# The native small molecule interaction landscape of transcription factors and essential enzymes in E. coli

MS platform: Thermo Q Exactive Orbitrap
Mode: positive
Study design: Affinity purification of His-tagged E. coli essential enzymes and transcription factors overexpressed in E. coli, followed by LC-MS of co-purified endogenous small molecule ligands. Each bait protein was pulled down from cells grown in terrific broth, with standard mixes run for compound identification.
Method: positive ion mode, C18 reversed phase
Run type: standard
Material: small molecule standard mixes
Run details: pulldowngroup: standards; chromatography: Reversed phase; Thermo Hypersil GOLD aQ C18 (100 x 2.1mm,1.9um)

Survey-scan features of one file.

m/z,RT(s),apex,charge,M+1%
280.134,224,3.5e5,-,-
366.192,225,1.9e6,1,20
251.037,225,2.9e5,-,-
269.175,227,1.5e6,1,17
164.107,227,7.9e5,1,11
155.107,227,6.3e5,1,10
273.110,227,4.8e5,1,14
291.157,227,4.7e5,1,15
215.107,227,4.1e5,1,15
248.165,228,3.4e7,1,16
270.147,228,1.9e6,1,15
362.160,228,1.3e6,1,19
247.157,228,3.9e5,-,-
211.131,229,1.7e6,1,12
289.073,229,7.1e5,1,13
171.138,229,4.7e5,1,13
165.091,230,9.5e5,1,11
164.083,230,5.9e5,1,10
300.233,231,3.9e6,1,22
305.136,231,4.2e5,1,17
213.146,231,3.3e5,-,-
346.165,232,6.2e5,-,-
177.055,232,3.7e5,1,11
380.150,233,4.0e6,1,28
402.132,233,3.7e5,1,31
344.147,233,3.1e5,1,17
246.243,234,2.9e5,1,13
226.180,235,3.1e5,1,13
267.159,235,3.0e5,1,15
292.264,236,4.6e6,1,21
341.136,236,1.9e6,1,19
301.144,236,1.8e6,1,19
372.181,236,1.7e6,1,23
158.154,236,1.5e6,1,11
177.091,236,3.1e5,1,13
255.159,236,3.0e5,1,18
153.127,237,2.2e7,1,12
193.120,237,1.3e7,1,11
171.138,237,5.9e6,1,11
271.063,237,2.6e6,1,12
363.251,237,2.4e6,1,22
441.193,237,1.5e6,1,22
289.073,237,1.0e6,1,12
243.068,237,8.4e5,1,11
151.112,237,6.4e5,1,14
349.077,237,4.5e5,1,17
227.096,237,3.2e5,-,-
266.060,237,2.8e5,-,-
232.133,239,3.6e5,-,-
223.133,239,3.5e5,-,-
304.154,239,3.2e5,-,-
283.133,239,3.0e5,-,-
327.159,240,7.5e6,1,22
345.170,240,5.9e6,1,20
203.107,240,1.4e6,1,15
221.117,240,9.9e5,1,14
343.154,240,5.8e5,-,-
445.094,240,4.3e5,1,22
225.149,240,3.6e5,1,18
295.134,240,3.5e5,-,-
307.190,241,1.3e7,1,20
394.180,241,9.5e6,1,30
324.217,241,6.1e6,1,20
329.172,241,3.2e6,-,-
153.091,241,2.7e6,1,10
407.115,241,7.3e5,1,21
352.248,241,4.1e5,1,23
367.152,242,7.4e6,1,22
181.086,242,5.4e6,1,11
269.175,242,2.1e6,1,17
155.107,242,1.4e6,1,10
414.227,242,1.1e6,1,31
386.211,242,9.8e5,1,27
291.157,242,7.5e5,1,17
399.089,242,4.6e5,1,26
198.185,243,3.7e5,1,13
380.149,244,2.0e7,1,24
425.207,244,7.2e5,1,27
281.201,244,6.1e5,1,18
412.206,244,3.5e5,1,38
393.238,244,3.3e5,1,26
280.133,245,1.5e7,1,20
252.138,245,5.0e6,1,20
312.159,245,3.5e6,1,21
384.168,245,2.9e6,1,24
210.128,245,2.4e6,-,-
402.131,245,1.7e6,1,27
209.154,245,1.3e6,1,16
191.143,245,1.1e6,1,12
193.101,245,6.2e5,1,18
173.132,245,6.1e5,-,-
262.123,245,5.9e5,-,-
480.074,245,3.1e5,1,25
362.186,245,3.1e5,-,-
439.234,245,3.0e5,-,-
325.201,247,3.8e6,1,20
347.183,247,1.1e6,1,19
315.159,248,2.6e6,1,20
355.151,248,1.9e6,1,19
191.107,248,8.4e5,1,11
